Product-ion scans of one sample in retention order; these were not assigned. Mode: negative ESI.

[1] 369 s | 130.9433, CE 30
100.9330 100

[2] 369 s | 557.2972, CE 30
275.2011 100

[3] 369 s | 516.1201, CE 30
173.0444 74
179.0356 88
180.0355 72
191.0569 100

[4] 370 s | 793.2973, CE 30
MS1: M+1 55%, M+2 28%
116.9279 100

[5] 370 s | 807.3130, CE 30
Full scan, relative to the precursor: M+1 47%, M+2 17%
100.9329 57
130.9437 100

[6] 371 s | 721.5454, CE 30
101.0237 5
113.0240 3
119.0351 3
125.0238 6
143.0349 4
161.0449 5
179.0555 6
221.0665 2
235.0824 14
253.0938 3
263.0769 2
277.0931 1
277.2174 56
277.3095 2
277.3282 2
287.0773 4
305.0881 5
323.1010 2
379.1238 1
397.1354 100
397.2296 1
397.2552 2
397.2733 2
415.1460 42
415.2647 1
675.3618 2

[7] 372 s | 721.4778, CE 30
101.0239 4
113.0239 4
119.0345 4
125.0241 5
131.0346 1
143.0348 4
161.0449 4
179.0560 5
221.0662 2
235.0823 12
253.0927 3
263.0771 1
277.0919 1
277.2173 58
277.3186 2
277.3320 1
287.0776 4
305.0877 4
323.0985 2
379.1245 1
397.1356 100
397.2567 1
397.2778 1
415.1462 41
675.3633 2

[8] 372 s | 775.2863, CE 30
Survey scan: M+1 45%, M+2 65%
116.9271 73
244.9765 49
347.0114 55
371.0091 30
387.0009 53
387.1641 84
441.1769 36
451.0471 30
579.2274 39
633.2477 38
709.2504 34
739.2708 100
775.2915 97

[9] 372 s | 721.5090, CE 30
101.0237 4
113.0240 4
119.0345 5
125.0238 5
131.0341 1
143.0344 4
161.0451 5
179.0559 6
221.0661 1
235.0822 12
253.0930 3
263.0773 2
277.0922 1
277.2174 54
287.0771 3
305.0878 4
323.0992 2
379.1243 1
397.1357 100
397.2776 2
415.1462 41
675.3618 2

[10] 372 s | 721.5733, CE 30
101.0240 5
113.0242 4
119.0344 4
125.0239 5
131.0341 1
143.0345 4
161.0450 5
179.0560 5
221.0668 1
235.0823 12
253.0929 3
263.0779 2
277.0926 1
277.2173 57
277.3271 2
287.0775 4
305.0887 4
323.0986 2
379.1249 1
397.1357 100
397.2552 1
397.2787 1
415.1459 40
415.2706 1
675.3602 2

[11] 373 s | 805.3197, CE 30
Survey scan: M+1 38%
128.9494 100
397.1339 11
409.6177 4
453.1002 9

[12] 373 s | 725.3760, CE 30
277.2185 38
278.2220 51
397.1373 42
398.1382 73
399.1398 100
400.1414 53
401.1458 46
417.1514 62
419.1576 47

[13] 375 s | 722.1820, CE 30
101.0239 6
113.0238 4
119.0343 6
125.0240 7
143.0345 6
161.0453 6
179.0561 8
180.0589 2
235.0821 17
236.0861 6
253.0929 4
277.2173 44
277.3191 3
278.2207 49
287.0774 4
288.0812 3
305.0884 4
306.0913 3
323.0986 2
397.1355 100
397.2595 3
397.2725 2
398.1390 80
398.2562 2
398.2758 2
415.1461 42
416.1495 34
676.3638 4

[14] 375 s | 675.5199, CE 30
101.0241 8
113.0241 5
119.0344 7
125.0233 8
139.0390 1
143.0348 8
149.0449 1
161.0451 9
167.0329 1
179.0562 7
217.0739 1
221.0669 3
235.0826 16
253.0925 7
277.0942 2
277.2173 100
277.2993 1
277.3108 2
277.3340 1
277.3442 1
287.0767 6
291.2321 1
305.0873 4
323.1023 2
361.1153 2
397.1357 70
397.2461 2
415.1462 35

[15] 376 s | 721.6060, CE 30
101.0239 5
113.0240 4
119.0347 5
125.0239 5
143.0346 4
161.0453 5
179.0558 5
217.0718 1
221.0665 2
235.0825 13
245.0667 1
253.0929 3
263.0768 2
277.0937 2
277.2174 61
277.3187 1
277.3297 1
287.0773 4
305.0884 4
323.0988 2
379.1248 1
397.1357 100
397.2583 2
397.2772 1
415.1465 41
675.3626 2

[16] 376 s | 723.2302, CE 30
101.0237 8
113.0243 5
119.0342 7
125.0236 8
143.0338 7
161.0447 7
179.0557 8
180.0597 5
235.0829 20
236.0865 8
237.0865 7
253.0931 3
277.2177 64
278.2208 48
279.2239 28
287.0787 4
288.0808 4
305.0894 6
306.0913 4
307.0945 3
397.1361 74
398.1392 92
399.1406 100
399.2595 3
415.1469 29
416.1497 36
417.1514 44
677.3679 4

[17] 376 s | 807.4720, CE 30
100.9332 51
130.9437 100
131.0084 3
131.0287 1

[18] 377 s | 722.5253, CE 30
101.0238 6
113.0242 4
119.0344 5
125.0240 7
143.0347 5
144.0380 2
161.0453 6
179.0560 10
221.0666 2
235.0826 17
236.0857 6
253.0932 4
277.2172 42
277.3102 3
278.2208 51
278.3155 2
287.0781 3
288.0807 3
305.0882 5
323.0995 2
397.1355 100
397.2437 2
397.2617 3
398.1394 76
398.2515 2
415.1462 41
416.1499 34
676.3647 4

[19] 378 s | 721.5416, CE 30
101.0239 4
113.0239 3
119.0345 4
125.0240 4
143.0346 3
161.0452 4
179.0557 6
221.0667 1
235.0824 12
253.0933 3
263.0782 2
277.0930 1
277.2174 53
277.3217 2
287.0771 4
305.0876 3
323.0984 2
379.1259 1
397.1356 100
397.2549 2
397.2776 1
415.1461 41
675.3588 2

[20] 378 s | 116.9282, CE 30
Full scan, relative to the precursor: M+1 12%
100.9267 100

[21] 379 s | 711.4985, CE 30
125.0244 5
179.0565 5
235.0814 17
277.2175 58
397.1367 100
415.1465 40
675.3615 5

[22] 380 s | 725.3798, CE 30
143.0358 34
277.2172 42
278.2200 42
279.2238 51
280.2256 32
399.1414 100
400.1427 57
417.1474 33
418.1492 24
419.1549 18

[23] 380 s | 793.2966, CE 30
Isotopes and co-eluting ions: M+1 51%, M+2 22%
116.9281 100
116.9895 3
117.0003 1
117.0071 1
117.0221 1

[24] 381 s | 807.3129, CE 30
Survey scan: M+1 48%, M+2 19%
100.9332 56
100.9842 1
130.9437 100
131.0046 1
131.0286 1

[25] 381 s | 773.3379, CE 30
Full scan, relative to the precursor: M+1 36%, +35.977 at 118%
773.3419 100

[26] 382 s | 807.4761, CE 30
100.9330 61
101.0016 1
130.9439 100
131.0112 3
131.0233 3

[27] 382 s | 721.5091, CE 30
101.0241 4
113.0239 3
119.0346 4
125.0241 4
143.0346 4
161.0454 4
179.0559 5
221.0666 1
235.0823 12
253.0933 3
263.0770 1
277.0938 2
277.2175 52
287.0775 4
305.0883 4
323.0991 2
379.1253 1
397.1358 100
397.2787 2
415.1461 41
415.2700 1
675.3613 2

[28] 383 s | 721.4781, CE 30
101.0239 4
113.0239 3
119.0345 4
125.0241 4
131.0344 1
143.0345 4
161.0452 4
179.0558 5
221.0664 2
235.0824 12
253.0930 3
263.0771 2
277.0932 1
277.2174 55
277.3347 1
287.0777 4
305.0879 4
323.0993 2
379.1250 1
397.1356 100
397.2758 2
415.1462 39
415.2695 1
675.3618 2

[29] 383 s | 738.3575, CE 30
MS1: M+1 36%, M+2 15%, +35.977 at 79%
428.2737 74
527.2940 100

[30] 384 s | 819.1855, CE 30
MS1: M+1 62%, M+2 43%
100.9334 45
130.9437 100

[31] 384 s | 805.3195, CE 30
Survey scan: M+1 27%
116.9279 19
128.9494 100
129.0192 8
130.9438 8
397.1332 15
528.2935 9

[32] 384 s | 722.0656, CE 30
101.0240 6
113.0238 5
119.0346 6
125.0240 6
131.0347 2
143.0346 6
161.0451 6
179.0558 7
235.0823 15
236.0858 6
253.0923 3
263.0755 2
277.2173 42
278.2209 45
287.0778 6
288.0811 2
305.0880 5
306.0918 3
323.0980 2
324.1019 2
397.1358 100
397.2542 4
398.1393 81
398.2548 2
398.2765 2
415.1460 37
416.1495 32
676.3634 4

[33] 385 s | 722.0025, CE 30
101.0242 5
113.0239 4
119.0346 5
125.0238 5
143.0344 5
161.0454 4
162.0489 2
179.0563 9
221.0652 2
235.0824 16
236.0854 5
253.0932 3
263.0792 2
277.2174 39
278.2210 41
287.0774 4
288.0819 2
305.0895 5
306.0904 2
323.0976 2
397.1357 100
397.2519 4
397.2735 2
398.1393 78
398.2762 2
415.1464 38
416.1498 32
676.3642 3

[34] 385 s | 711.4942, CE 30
143.0332 5
235.0815 6
253.0943 5
277.2177 50
397.1353 100
415.1469 35
675.3663 3

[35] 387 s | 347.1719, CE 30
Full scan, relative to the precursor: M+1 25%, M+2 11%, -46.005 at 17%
217.0722 63
285.1368 35
300.5295 18
301.1649 100

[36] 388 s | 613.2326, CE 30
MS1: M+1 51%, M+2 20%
100.9333 90
116.9283 100
167.9545 30
184.9536 43
226.9634 20
242.9578 15
268.9758 17
298.9844 23
361.1462 20
387.1624 46
435.1859 43
577.2071 47

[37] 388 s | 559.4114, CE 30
161.0450 2
253.0929 11
277.2174 100
277.3404 2

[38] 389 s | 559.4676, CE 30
161.0457 1
253.0928 11
277.2174 100
277.3405 2

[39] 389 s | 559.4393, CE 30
161.0451 2
253.0930 11
277.2176 100

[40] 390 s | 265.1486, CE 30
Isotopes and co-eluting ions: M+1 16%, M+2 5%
265.1494 100

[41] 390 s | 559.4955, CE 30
161.0452 2
253.0927 11
277.2173 100
277.3376 2

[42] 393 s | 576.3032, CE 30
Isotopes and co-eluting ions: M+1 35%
225.0067 100
226.0132 56

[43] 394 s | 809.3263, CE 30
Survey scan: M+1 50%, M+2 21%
100.9330 36
130.9438 100
295.2278 11

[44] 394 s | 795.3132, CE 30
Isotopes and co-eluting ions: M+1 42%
116.9283 100

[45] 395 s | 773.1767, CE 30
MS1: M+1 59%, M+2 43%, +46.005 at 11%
100.9332 38
130.9436 100

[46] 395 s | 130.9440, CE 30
100.9332 100

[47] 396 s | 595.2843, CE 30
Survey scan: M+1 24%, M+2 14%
249.0621 33
277.2171 87
527.2877 100

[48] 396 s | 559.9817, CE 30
161.0450 2
253.0928 12
254.0962 5
277.2173 58
277.3072 1
277.3261 2
278.2208 100
278.3214 2
278.3322 3

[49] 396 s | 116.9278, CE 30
100.9267 100

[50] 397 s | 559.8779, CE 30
161.0451 2
235.0822 1
253.0931 14
254.0965 5
277.2174 67
277.3101 2
277.3265 2
278.2211 100
278.3207 2
278.3365 3

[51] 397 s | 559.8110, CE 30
161.0453 2
179.0560 1
253.0923 16
254.0970 5
277.2173 100
277.3087 3
277.3230 3
277.7236 2
278.2206 88
278.3170 2
278.3319 3

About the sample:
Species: Ipomoea batatas
MS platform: Shimadzu LCMS-9030
Study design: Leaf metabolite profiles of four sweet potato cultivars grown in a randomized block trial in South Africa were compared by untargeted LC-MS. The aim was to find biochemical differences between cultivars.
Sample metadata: material: leaves; method: reversed-phase C18, negative mode, Shimadzu LCMS-9030 qTOF; strain: Blesbok; extract: 80% methanol
Project: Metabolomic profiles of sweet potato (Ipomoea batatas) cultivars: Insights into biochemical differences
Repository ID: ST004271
